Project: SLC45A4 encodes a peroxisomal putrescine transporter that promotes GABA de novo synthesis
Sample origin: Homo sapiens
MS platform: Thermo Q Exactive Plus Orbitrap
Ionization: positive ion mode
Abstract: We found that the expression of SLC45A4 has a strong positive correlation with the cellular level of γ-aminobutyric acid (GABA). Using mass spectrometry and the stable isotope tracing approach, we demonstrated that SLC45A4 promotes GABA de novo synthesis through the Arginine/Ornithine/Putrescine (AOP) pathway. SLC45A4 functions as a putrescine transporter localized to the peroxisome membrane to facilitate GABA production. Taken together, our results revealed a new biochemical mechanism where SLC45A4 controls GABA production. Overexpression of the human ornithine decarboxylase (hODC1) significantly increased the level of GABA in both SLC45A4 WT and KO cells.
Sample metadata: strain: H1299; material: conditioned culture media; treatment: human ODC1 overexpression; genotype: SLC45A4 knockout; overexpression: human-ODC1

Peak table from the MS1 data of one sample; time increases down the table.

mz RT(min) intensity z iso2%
214.155 0.16 7.6e4 - -
183.161 0.16 5.1e4 - -
221.176 0.17 2.0e5 - -
210.197 0.17 1.1e5 - -
156.113 0.18 4.7e4 - -
157.109 0.19 5.5e4 - -
180.150 0.19 1.6e5 - -
160.133 0.19 8.6e4 - -
171.113 0.19 6.3e4 - -
144.113 0.19 5.6e4 - -
112.088 0.19 5.3e4 - -
168.150 0.19 4.7e4 - -
153.139 0.20 1.8e5 - -
197.129 0.20 1.1e5 - -
200.176 0.20 7.2e4 - -
109.077 0.20 6.3e4 - -
127.087 0.21 1.4e5 - -
182.165 0.21 1.1e5 - -
197.176 0.21 9.5e4 - -
168.113 0.21 8.0e4 - -
173.201 0.21 2.1e5 - -
156.158 0.21 4.4e4 - -
183.186 0.22 8.8e4 - -
281.127 0.22 6.6e4 - -
213.160 0.22 4.5e4 - -
171.186 0.23 2.4e5 - -
181.134 0.23 1.4e5 - -
257.080 0.23 8.5e4 - -
212.212 0.24 7.9e4 - -
112.113 0.24 7.2e4 - -
369.180 0.24 5.2e4 - -
130.123 0.25 5.4e4 - -
145.142 0.26 6.1e4 - -
474.292 0.26 4.3e4 - -
187.181 0.28 1.1e5 - -
130.098 0.28 5.3e4 - -
249.207 0.28 4.3e4 - -
74.118 0.30 5.5e4 - -
650.396 0.30 4.4e4 - -
129.139 0.31 1.0e5 - -
